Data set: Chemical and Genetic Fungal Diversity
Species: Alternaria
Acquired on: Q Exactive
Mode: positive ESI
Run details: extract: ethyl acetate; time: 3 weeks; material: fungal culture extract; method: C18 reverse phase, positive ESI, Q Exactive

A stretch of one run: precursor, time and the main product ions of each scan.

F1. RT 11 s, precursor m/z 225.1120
55.055 36
57.070 44
67.054 60
69.070 65
71.049 39
71.086 48
81.070 98
83.085 51
85.065 29
93.070 40
95.049 38
95.085 100
97.101 43
105.070 33
107.085 40
109.065 32
109.101 66
111.968 41
119.085 38
121.101 28
123.044 59
123.080 36
123.117 42
133.101 38
135.044 62
137.096 31
147.117 28
161.096 34
165.054 39
165.091 43
179.106 33
189.163 52
207.066 32
207.102 42
207.137 44
207.174 35

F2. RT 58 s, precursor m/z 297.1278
71.086 3
81.070 5
95.085 4
99.080 4
173.054 100
205.081 13
235.091 43
249.107 77
250.110 4
279.232 6

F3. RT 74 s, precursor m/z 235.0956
57.070 3
119.085 3
120.081 4
129.070 3
133.101 3
161.060 3
161.096 16
174.067 9
175.075 29
179.106 5
185.060 14
189.056 3
189.091 35
191.070 15
191.106 3
193.049 6
193.085 3
193.929 3
207.065 9
211.941 3
217.049 5
217.085 90
218.089 6
235.095 100

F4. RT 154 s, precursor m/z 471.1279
203.068 100
204.072 5
247.057 51
248.061 3
308.118 3

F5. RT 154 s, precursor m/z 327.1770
89.060 4
97.028 4
167.034 31
173.054 12
175.072 92
176.077 3
203.065 24
205.083 3
207.099 5
217.081 15
249.107 18
251.125 100
252.128 6
263.091 6
265.102 10
279.117 26
327.176 38

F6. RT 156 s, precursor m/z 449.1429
149.060 39
181.086 100
182.089 8
207.065 33
225.076 11
249.107 12
387.172 4

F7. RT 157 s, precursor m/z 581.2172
185.054 60
203.067 39
217.081 6
233.076 19
247.058 13
247.091 100
248.094 5
261.107 51
262.109 3
265.102 5
279.117 4
295.112 25
309.128 38
357.148 6

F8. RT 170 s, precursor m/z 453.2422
151.073 22
165.088 72
195.099 100
196.102 4
227.125 28

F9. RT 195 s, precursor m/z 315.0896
170.117 23
181.086 100
182.089 6
223.096 16
255.170 5
273.109 9

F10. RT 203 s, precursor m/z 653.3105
89.060 5
261.107 78
262.109 5
291.120 17
323.143 33
337.159 100
338.161 8
385.180 15

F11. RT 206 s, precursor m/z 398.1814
164.093 39
178.109 3
193.049 100
194.053 7
272.079 4
398.182 51

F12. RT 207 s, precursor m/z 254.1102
81.070 4
119.085 16
123.080 3
147.080 7
149.059 5
149.096 5
177.127 8
189.128 4
191.070 16
192.073 3
193.049 100
194.053 17
207.138 4
209.080 18
210.084 4
217.122 3
235.132 4
235.169 12
236.172 3

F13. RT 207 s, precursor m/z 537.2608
136.062 4
173.054 4
205.081 15
237.107 10
249.107 52
261.107 40
287.089 10
293.133 24
325.159 18
337.159 54
338.162 3
475.224 100
476.226 10
507.250 16

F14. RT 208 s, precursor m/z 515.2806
139.073 7
151.073 30
153.088 28
163.072 33
165.088 92
167.104 7
177.088 66
179.104 11
181.083 12
183.099 29
193.083 8
195.099 100
196.102 4
197.114 9
207.099 94
208.102 6
209.114 20
223.130 11
225.109 25
227.125 10
237.109 13
239.125 33
241.141 10
253.140 23
255.120 5
257.135 4
269.135 21
271.150 5
279.068 4
283.151 21
301.161 11
357.164 52
358.166 4
389.190 45
421.216 32
433.217 4

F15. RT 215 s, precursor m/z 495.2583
139.039 10
139.075 8
141.054 3
165.091 3
167.070 13
177.091 4
178.098 4
207.101 7
209.117 100
210.120 6
224.104 5
225.112 12
227.128 95
228.131 6
251.127 9
269.138 68
270.142 7

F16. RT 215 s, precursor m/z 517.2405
249.110 100
250.113 6
269.138 7
291.120 31

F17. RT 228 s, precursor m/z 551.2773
205.081 13
237.107 8
249.107 38
293.133 25
325.159 32
337.159 100
338.162 6
369.185 9
551.277 33

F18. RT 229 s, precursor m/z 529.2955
151.073 9
153.088 12
163.072 14
165.088 51
177.088 86
178.092 9
179.104 4
183.099 14
193.083 3
195.099 57
196.102 4
207.099 100
208.102 11
209.115 7
223.130 19
225.109 13
227.125 4
237.109 9
239.125 16
241.141 6
253.140 15
269.135 11
271.152 4
283.151 53
284.154 7
301.161 12
315.177 7
357.163 6
401.190 4
433.216 11
497.268 4

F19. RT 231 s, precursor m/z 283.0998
83.049 4
139.039 13
177.088 100
178.092 3
207.099 19
235.133 39
236.136 3
265.091 3

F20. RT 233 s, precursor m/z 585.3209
165.088 89
177.088 26
195.099 100
196.102 4
207.099 32
241.140 4
253.140 3
271.151 6
283.151 21
289.162 4
301.162 4

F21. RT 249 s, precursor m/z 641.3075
185.054 6
205.081 4
217.081 16
247.092 4
249.107 48
261.107 45
279.117 4
281.133 12
287.089 3
293.133 51
294.136 3
325.159 60
326.161 4
337.159 100
338.163 7
367.169 7
369.184 3
377.102 3
487.224 36
488.226 5
519.250 50
520.252 6
531.250 10
549.261 8
551.277 25
552.281 3
563.276 43
564.280 6
581.286 7

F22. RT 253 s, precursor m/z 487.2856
123.083 6
161.098 3
311.200 13
337.216 3
373.217 8
389.247 9
401.212 8
407.257 17
408.260 3
451.264 6
468.278 13
469.275 100
470.278 17
487.286 25

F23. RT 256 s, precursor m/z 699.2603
203.052 21
233.117 6
255.099 7
287.089 11
435.162 100
436.165 12

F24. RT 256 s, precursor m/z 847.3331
203.052 17
233.117 5
255.099 7
435.162 100
436.165 10

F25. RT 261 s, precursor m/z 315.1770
177.088 100
178.092 4
207.099 51
253.140 7
283.151 7

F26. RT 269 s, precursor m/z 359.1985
177.088 100
178.092 4
207.099 48
253.141 3
283.151 5
341.185 16
342.171 3

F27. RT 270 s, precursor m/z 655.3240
217.081 13
249.107 22
261.107 43
281.133 5
293.133 45
325.159 51
326.162 4
337.159 100
338.162 8
367.169 4
369.185 16
531.251 8
563.276 68
564.278 9
595.303 14
607.302 11

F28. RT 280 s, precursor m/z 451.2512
81.070 4
95.085 3
121.101 3
165.127 4
173.132 4
177.088 100
178.092 4
195.101 7
207.099 90
208.102 5
253.140 14
275.087 9
283.151 48
284.154 4
301.161 9
329.193 7
359.203 4
377.214 5
451.253 10

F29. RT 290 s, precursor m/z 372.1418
69.070 5
71.086 4
81.070 8
83.049 5
93.070 7
95.085 11
101.060 5
105.070 6
107.085 7
109.065 4
109.101 6
111.044 5
119.086 6
121.101 8
129.054 6
133.101 6
139.039 8
145.101 6
147.065 10
147.117 4
150.055 5
151.039 4
157.101 5
159.117 5
161.132 5
194.045 8
203.107 6
216.027 10
235.095 5
290.153 4
308.164 10
326.175 6
336.159 8
354.170 14
354.210 4
372.141 100

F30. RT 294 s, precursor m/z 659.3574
163.072 12
177.088 92
178.092 4
207.099 100
208.102 4
223.130 3
237.109 3
239.125 6
253.140 9
269.135 8
283.151 42
301.161 10

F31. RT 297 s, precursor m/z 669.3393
261.107 14
293.133 26
325.159 53
326.162 3
337.159 100
338.162 8
369.185 10
607.303 20
608.306 3
639.328 16

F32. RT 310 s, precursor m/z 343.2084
240.232 46
241.235 3
343.208 100

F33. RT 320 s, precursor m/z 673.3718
177.088 100
178.092 4
207.099 94
208.102 5
253.140 5
283.151 46
284.154 3
301.161 10
377.214 3

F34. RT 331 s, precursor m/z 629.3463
177.088 99
178.092 4
207.099 100
208.102 4
253.140 5
269.135 3
283.151 58
284.154 4
301.161 12

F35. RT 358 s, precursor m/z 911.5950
282.279 17
300.289 20
318.300 100
319.303 12
437.192 10
497.283 5

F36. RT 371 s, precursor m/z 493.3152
57.070 28
69.070 100
81.070 45
83.085 45
93.070 36
95.049 33
95.085 69
97.065 32
97.101 30
105.070 27
107.049 56
107.085 53
109.065 20
109.101 42
111.044 22
119.085 47
121.065 28
121.101 37
123.117 34
125.060 50
133.101 36
135.080 43
135.117 34
137.060 21
145.101 29
147.117 51
149.132 35
159.117 28
161.132 30
173.132 28
175.148 23
235.096 89
439.283 35
457.294 66
475.305 47
493.321 56

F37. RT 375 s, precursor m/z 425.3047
69.070 20
71.086 11
81.070 24
83.085 26
93.070 26
95.085 23
99.080 16
107.085 57
109.101 16
119.085 10
121.101 28
123.117 18
133.101 11
135.117 15
145.101 11
147.117 12
159.117 12
163.111 9
171.080 69
173.096 100
177.127 10
177.163 23
187.112 9
199.111 15
211.112 14
225.127 20
247.205 16
265.159 9
267.174 11
283.169 14
305.189 11
319.205 14
389.283 38
390.286 9
407.298 23
425.307 73

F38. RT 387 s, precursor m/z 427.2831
67.055 4
69.071 11
81.070 6
83.085 5
85.065 10
93.070 3
95.049 4
95.085 8
97.065 5
107.085 7
109.101 5
113.060 10
119.085 3
121.101 4
123.117 4
131.085 10
133.101 4
145.101 4
159.116 3
161.096 5
161.132 4
173.096 14
175.112 4
267.174 100
268.177 14
269.190 13
270.193 3
273.185 5
293.213 3
295.205 4
297.221 6
351.231 11
391.258 4
409.270 28
410.274 6
427.281 73

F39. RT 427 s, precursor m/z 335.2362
67.054 9
69.070 5
79.054 4
81.070 12
83.085 4
91.054 3
93.070 7
95.085 14
105.070 4
107.085 10
109.101 10
119.085 15
121.065 13
121.101 7
123.117 4
133.101 4
135.080 7
135.117 3
145.101 4
147.117 3
157.101 3
159.080 5
159.117 4
161.096 6
171.117 4
173.132 3
187.148 3
213.127 6
225.127 4
227.143 5
227.179 5
239.143 3
253.158 7
279.174 5
317.225 5
335.234 100

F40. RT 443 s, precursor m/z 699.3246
107.049 12
158.060 10
160.076 23
186.055 18
204.065 100
205.069 6
227.179 3
253.158 6
306.279 4
460.248 4
478.258 30
479.261 6
